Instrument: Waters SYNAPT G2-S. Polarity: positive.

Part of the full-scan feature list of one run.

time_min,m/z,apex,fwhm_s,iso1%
0.69,267.059,1.7e4,3,-
0.69,191.046,1.3e4,3,-
0.69,186.087,1.1e4,3,-
0.69,217.155,9.1e3,4,-
0.69,155.045,7.8e3,4,-
0.71,158.118,9.5e5,3,7
0.71,139.050,8.9e4,4,6
0.71,204.123,5.1e4,4,8
0.71,314.123,4.7e4,3,17
0.71,150.077,3.5e4,3,-
0.71,130.086,3.0e4,4,8
0.71,169.036,1.9e4,4,-
0.71,343.161,1.3e4,3,-
0.71,188.103,1.1e4,4,-
0.71,356.134,1.1e4,4,17
0.71,138.092,1.1e4,3,-
0.71,262.128,1.1e4,3,16
0.71,333.140,9.8e3,5,-
0.71,121.065,9.5e3,5,-
0.71,195.113,8.2e3,4,-
0.71,294.144,8.0e3,5,-
0.71,302.086,7.5e3,3,-
0.73,166.072,9.4e4,5,7
0.73,123.056,4.1e4,3,-
0.73,469.105,2.2e4,6,-
0.73,231.097,1.3e4,6,-
0.73,283.140,9.8e3,4,-
0.75,301.150,2.7e4,4,-
0.75,228.098,2.3e4,4,11
0.75,190.119,7.8e3,6,-
0.76,259.129,4.5e4,5,-
0.76,169.061,4.4e4,3,-
0.76,345.092,2.4e4,4,13
0.76,330.059,2.2e4,4,-
0.76,213.123,1.6e4,4,-
0.76,152.034,7.3e3,4,-
0.78,255.134,4.1e4,3,-
0.78,229.155,3.6e4,7,11
0.78,182.081,1.4e4,4,-
0.80,332.134,4.0e4,4,-
0.80,126.092,2.0e4,5,-
0.80,311.037,1.0e4,5,-
0.80,340.063,9.9e3,5,-
0.80,113.024,8.1e3,6,-
0.80,294.101,7.5e3,5,-
0.80,152.071,7.3e3,5,-
0.81,202.119,8.7e4,6,9
0.81,166.072,7.9e3,7,-
0.84,301.150,1.2e4,5,-
0.84,212.053,1.1e4,5,-
0.84,130.050,8.9e3,6,9
0.84,152.057,8.0e3,5,-
0.84,456.153,7.4e3,5,-
0.84,474.163,6.9e3,4,-
0.86,170.081,9.1e3,6,8
0.88,136.076,1.5e4,4,-
0.88,344.134,1.5e4,4,17
0.88,182.081,1.5e4,4,-
0.88,165.055,1.2e4,6,11
0.88,168.102,1.1e4,6,-
0.88,238.093,1.0e4,4,-
0.88,123.044,8.5e3,4,-
0.88,119.049,8.5e3,3,-
0.88,147.044,7.0e3,6,-
0.89,384.150,7.8e3,4,-
0.91,271.140,6.3e5,3,10
0.91,353.134,3.6e4,4,15
0.91,204.134,2.9e4,3,10
0.91,229.129,1.4e4,3,-
0.91,166.098,9.5e3,3,-
0.91,262.038,7.5e3,3,11
0.91,216.033,7.2e3,3,-
0.93,181.061,7.8e4,6,-
0.93,135.056,1.9e4,5,-
0.93,177.102,9.3e3,4,-
0.93,297.058,8.4e3,4,10
0.95,252.073,1.8e4,3,11
0.95,142.050,7.7e3,6,8
0.96,241.154,8.5e3,25,16
0.96,289.151,7.4e3,3,-
0.98,248.149,7.5e4,4,10
0.98,285.101,8.2e3,3,-
0.98,304.103,7.9e3,4,-
0.98,128.071,7.3e3,4,-
1.00,202.016,8.5e3,3,-
1.00,122.060,7.2e3,3,-
1.00,526.126,7.0e3,4,21
1.01,175.127,1.5e4,3,-
1.01,365.174,1.2e4,3,-
1.03,267.134,1.4e6,4,12
1.03,268.104,4.7e4,3,14
1.03,136.062,3.8e4,3,-
1.05,245.161,1.6e4,3,12
1.08,136.040,1.2e5,4,12
1.08,326.087,5.8e4,4,13
1.08,154.050,3.8e4,4,-
1.08,330.060,1.8e4,4,11
1.08,152.057,1.7e4,5,-
1.08,297.144,9.0e3,5,-
1.08,150.055,8.0e3,5,-
1.11,185.092,1.3e4,4,-
1.11,196.097,9.8e3,4,-
1.13,153.066,2.5e5,4,6
1.13,127.039,8.0e3,5,-
1.15,174.124,6.9e4,4,7
1.15,271.139,1.4e4,4,14
1.16,226.155,7.2e3,3,-
1.18,276.144,3.3e4,5,12
1.18,343.063,1.4e4,4,11
1.18,166.050,1.1e4,3,-
1.18,184.060,7.1e3,6,-
1.20,112.076,1.1e4,4,-
1.20,142.087,7.2e3,4,-
1.21,140.082,1.1e4,4,-
1.21,152.034,1.1e4,4,-
1.23,177.102,1.3e5,3,9
1.23,257.113,7.1e3,4,-
1.25,203.081,1.2e4,3,11
1.25,155.082,1.2e4,3,-
1.25,218.139,1.0e4,3,-
1.27,139.050,1.4e4,4,-
1.27,275.110,1.3e4,3,13
1.27,212.103,7.1e3,4,-
1.28,229.155,5.2e4,4,11
1.28,132.012,1.0e4,3,-
1.28,303.112,7.7e3,5,-
1.30,140.071,7.3e3,4,-
1.32,153.041,2.4e4,3,-
1.32,392.134,1.2e4,3,-
1.33,338.086,1.4e4,6,17
1.33,295.129,8.2e3,9,-
1.33,313.139,8.1e3,5,-
1.33,215.049,7.9e3,5,-
1.35,166.072,6.6e4,6,-
1.35,262.165,4.2e4,4,-
1.35,283.140,1.5e4,7,-
1.35,150.092,1.2e4,6,-
1.38,285.155,1.1e5,4,12
1.38,112.076,1.5e4,4,-
1.38,152.057,1.2e4,5,-
1.38,239.100,1.1e4,5,-
1.38,151.062,9.8e3,4,-
1.38,282.146,7.3e3,7,-
1.40,297.108,8.1e3,5,-
1.41,254.102,4.1e4,4,13
1.41,245.150,2.5e4,6,12
1.41,281.149,1.4e4,8,-
1.41,132.066,1.3e4,6,-
1.41,568.272,1.3e4,4,-
1.41,199.108,1.2e4,6,-
1.41,473.176,1.1e4,6,22
1.43,127.039,4.7e5,3,5
1.43,303.071,1.6e5,3,-
1.43,325.053,7.7e4,4,11
1.43,149.021,1.3e4,3,-
1.43,341.026,1.1e4,4,-
1.43,440.214,9.1e3,4,-
1.45,382.076,9.3e4,3,15
1.45,206.045,3.1e4,3,10
1.45,126.091,2.7e4,3,-
1.45,120.081,2.3e4,4,-
1.45,285.144,1.2e4,3,-
1.45,213.123,9.3e3,4,-
1.45,172.097,8.9e3,4,11
1.45,182.081,8.9e3,4,-
1.45,253.116,8.0e3,3,-
1.45,166.086,7.2e3,4,-
1.48,297.144,2.0e6,4,13
1.48,227.103,2.4e4,3,-
1.48,261.123,1.3e4,3,-
1.48,192.102,1.3e4,4,13
1.48,180.088,1.2e4,4,-
1.48,255.134,9.1e3,6,-
1.48,253.155,8.1e3,4,15
1.50,202.107,5.0e4,3,-
1.50,184.097,3.1e4,3,-
1.50,287.160,1.9e4,4,-
1.50,242.100,1.6e4,4,-
1.50,158.081,1.6e4,5,-
1.50,189.087,1.1e4,4,-
1.50,202.053,1.1e4,4,-
1.50,243.134,8.9e3,4,-
1.50,116.071,8.2e3,4,-
1.50,268.118,7.3e3,3,-
1.50,183.065,7.0e3,3,-
1.53,325.139,7.9e4,3,-
1.53,226.107,3.8e4,4,12
1.53,279.134,3.2e4,5,-
1.53,285.144,2.7e4,5,-
1.53,280.165,2.6e4,3,-
1.53,132.066,1.1e4,4,-
1.53,273.145,7.6e3,5,-
1.55,129.055,1.5e4,4,-
1.55,330.081,1.4e4,5,-
1.55,154.050,1.0e4,7,-
1.57,311.160,1.5e5,3,-
1.57,626.313,6.9e3,4,-
1.59,206.045,4.4e5,3,-
1.59,178.050,7.9e4,3,-
1.59,188.034,6.5e4,5,-
1.59,160.039,4.6e4,4,-
1.59,136.062,2.5e4,3,-
1.59,247.129,2.3e4,6,13
1.59,232.154,1.4e4,4,-
1.59,201.123,1.2e4,6,-
1.59,132.045,8.1e3,5,-
1.60,204.069,1.3e4,4,-
1.60,198.124,7.1e3,4,-
1.62,188.071,4.2e4,5,-
1.62,146.060,1.7e4,5,-
1.62,240.123,1.7e4,6,-
1.62,229.155,1.1e4,5,16
1.62,190.086,9.0e3,4,-
1.62,205.097,7.0e3,7,-
1.67,190.050,2.0e5,3,-
1.67,144.045,3.7e4,3,-
1.67,172.039,3.4e4,3,-
1.67,150.055,1.9e4,4,-
1.68,209.128,2.1e4,3,-
1.68,281.113,1.6e4,4,-
1.68,235.107,7.2e3,4,-
1.70,210.112,1.4e4,4,-
1.70,145.087,9.1e3,4,-
1.70,585.287,7.3e3,3,-
1.72,295.128,2.8e4,3,-
1.72,166.086,1.3e4,4,-
1.72,154.086,8.3e3,3,-
1.72,316.175,7.2e3,4,-
1.73,338.086,4.3e5,3,-
1.73,162.055,1.3e5,4,8
1.73,263.139,1.9e4,14,-
1.73,346.222,1.8e4,4,-
1.77,310.165,1.3e4,3,-
1.79,318.191,2.5e4,3,-
1.79,147.044,2.4e4,4,-
1.79,179.070,9.2e3,4,-
1.79,332.134,8.1e3,3,-
1.79,241.086,7.3e3,4,-
1.80,239.139,4.7e4,3,-
1.80,197.128,1.1e4,4,-
1.80,168.113,9.8e3,4,-
1.82,377.145,7.7e4,3,-
1.82,227.128,1.9e4,4,-
1.82,411.162,1.5e4,4,18
1.82,209.117,1.3e4,7,16
1.82,208.097,1.2e4,4,-
1.82,191.107,9.6e3,4,-
1.82,217.097,8.6e3,4,16
1.82,236.092,7.3e3,4,-
1.84,263.102,1.5e4,5,-
1.84,157.076,1.3e4,3,-
1.84,245.092,9.6e3,4,-
1.84,221.092,7.4e3,3,-
1.84,175.086,6.9e3,3,-
1.87,366.154,3.4e5,4,-
1.87,164.071,1.1e5,5,-
1.87,190.123,3.3e4,4,-
1.89,118.065,5.2e4,4,-
1.92,188.074,2.1e5,4,-
1.92,226.144,4.9e4,4,-
1.92,109.101,7.7e3,4,-
1.93,279.134,7.8e4,5,-
1.93,251.139,2.3e4,4,13
1.93,319.126,2.1e4,5,-
1.93,191.118,1.6e4,7,-
1.93,192.102,1.5e4,5,-
1.93,417.117,9.3e3,7,-
1.93,261.123,7.9e3,6,-
1.95,285.075,6.3e4,6,-
1.97,350.101,4.8e4,4,12
1.97,275.069,2.3e4,4,-
1.99,162.055,1.2e4,3,-
1.99,197.117,9.9e3,4,-
2.00,226.144,5.0e4,3,-
2.00,428.188,2.4e4,3,21
2.00,234.149,1.5e4,3,17
2.00,180.138,9.0e3,4,-
2.00,109.102,7.6e3,3,-
2.00,444.160,7.5e3,5,-
2.05,172.097,3.7e4,5,8
2.05,297.144,1.9e4,4,16
2.05,255.133,6.8e3,4,-
2.09,146.060,4.6e4,3,-
2.09,257.081,3.7e4,4,14
2.09,301.212,2.3e4,3,-
2.09,433.112,1.9e4,3,21
2.11,225.109,1.3e4,4,-
2.11,215.117,7.7e3,5,-
2.11,149.096,7.4e3,4,-
2.12,180.102,1.5e4,3,-
2.14,182.129,8.3e3,3,-
2.19,316.212,1.8e4,6,-
2.19,240.159,1.6e4,4,-
2.20,297.144,2.1e4,5,15
2.20,431.097,1.6e4,5,-
2.20,319.126,9.1e3,3,-
2.22,216.123,2.1e4,4,14
2.22,238.105,1.1e4,4,14
2.27,206.079,1.1e4,4,-
2.27,109.065,7.2e3,4,-
2.31,130.065,1.2e5,4,-
2.31,182.129,3.1e4,6,10
2.31,233.092,2.9e4,3,-
2.31,158.060,7.2e3,4,-
2.34,257.081,4.8e4,3,14
2.41,226.144,2.7e4,3,15
2.41,208.094,2.0e4,3,-
2.41,186.112,1.3e4,3,-
2.43,271.060,4.4e4,4,14
2.45,447.091,7.9e4,4,19
2.45,344.207,2.5e4,5,-
2.45,477.102,1.6e4,4,-
2.47,503.118,3.0e4,7,20
2.47,316.212,2.1e4,3,17
2.47,255.065,9.5e3,7,-
2.51,234.149,9.1e3,4,14
2.54,273.075,3.5e4,4,15
2.54,230.139,3.1e4,4,11
2.54,252.120,1.6e4,4,15
2.54,449.107,1.6e4,5,-
2.54,212.128,9.1e3,4,13
2.56,316.212,2.9e4,4,17
2.59,226.144,7.3e3,4,17
2.66,134.097,1.4e4,4,8
2.66,242.139,7.7e3,4,19
2.66,305.110,7.7e3,4,-
2.68,271.060,1.2e4,7,19
2.72,191.118,1.1e4,4,-
2.72,252.160,7.2e3,5,19
2.74,239.139,2.2e4,5,14
2.74,289.116,1.0e4,7,-
2.77,230.079,1.3e4,4,-
2.77,105.070,9.1e3,4,-
2.77,133.065,7.7e3,4,-
2.77,208.097,7.5e3,4,-
2.79,267.136,1.2e4,8,21
2.86,220.064,1.0e4,11,11
2.88,309.144,1.9e4,3,16
2.89,177.164,2.8e4,5,13
2.89,411.198,1.8e4,6,20
2.93,273.076,8.7e3,4,-
2.95,146.060,7.2e3,5,-
2.99,186.113,1.5e4,4,11
3.01,200.128,1.0e4,5,-
3.01,240.121,8.3e3,7,-
3.03,416.264,8.8e3,4,19
3.06,436.160,4.8e4,4,19
3.06,243.102,3.9e4,4,14
3.06,441.115,2.1e4,4,21
3.06,383.112,1.1e4,4,20
3.08,131.050,1.6e5,4,8
3.08,103.054,8.4e4,4,8
3.08,228.063,2.7e4,4,10
3.08,449.102,1.4e4,4,27
3.08,206.081,6.9e3,4,12
3.13,297.144,5.9e4,4,14
3.13,192.102,8.2e3,4,-
3.13,255.134,8.0e3,4,15
3.16,243.102,8.8e4,4,14
3.16,383.112,6.4e4,4,18
3.16,436.159,6.4e4,4,21
3.16,441.115,3.2e4,4,21
3.16,419.133,2.0e4,4,18
3.16,308.104,1.8e4,4,-
3.16,123.044,1.5e4,4,7
3.16,457.085,1.1e4,4,22
3.16,107.050,8.6e3,4,-
3.16,309.110,7.9e3,4,20
3.16,267.101,7.9e3,4,16
3.18,372.238,1.5e4,4,18
3.21,238.144,8.9e3,5,-
3.21,278.136,7.3e3,5,14
3.29,256.154,7.0e3,4,17
3.35,239.139,1.7e4,4,13
3.35,134.097,7.3e3,4,-
3.47,216.138,2.9e4,4,14
3.48,150.092,9.0e3,5,8
3.53,245.096,2.0e4,5,-
3.55,519.113,2.0e4,5,25
3.55,175.149,9.8e3,6,14
3.55,409.183,7.7e3,6,25
3.70,281.149,7.9e3,4,-
3.72,270.170,6.9e4,4,13
3.72,252.160,5.0e4,4,-
3.72,292.152,2.0e4,4,14
3.72,177.128,1.2e4,4,14
3.72,235.133,8.7e3,4,14
3.77,255.065,1.3e4,19,-
3.77,234.149,1.2e4,5,15
4.02,397.183,1.0e4,5,18
4.02,195.138,8.9e3,6,-
4.39,275.091,8.9e3,5,15
4.46,255.065,3.9e4,5,14
4.69,445.112,7.6e3,5,26
4.78,374.253,8.6e3,5,19
5.33,251.162,1.1e5,5,11
5.33,211.169,7.5e3,5,-
5.43,259.096,7.2e4,3,-
5.43,149.060,1.4e4,3,-
5.44,298.201,1.8e4,4,-
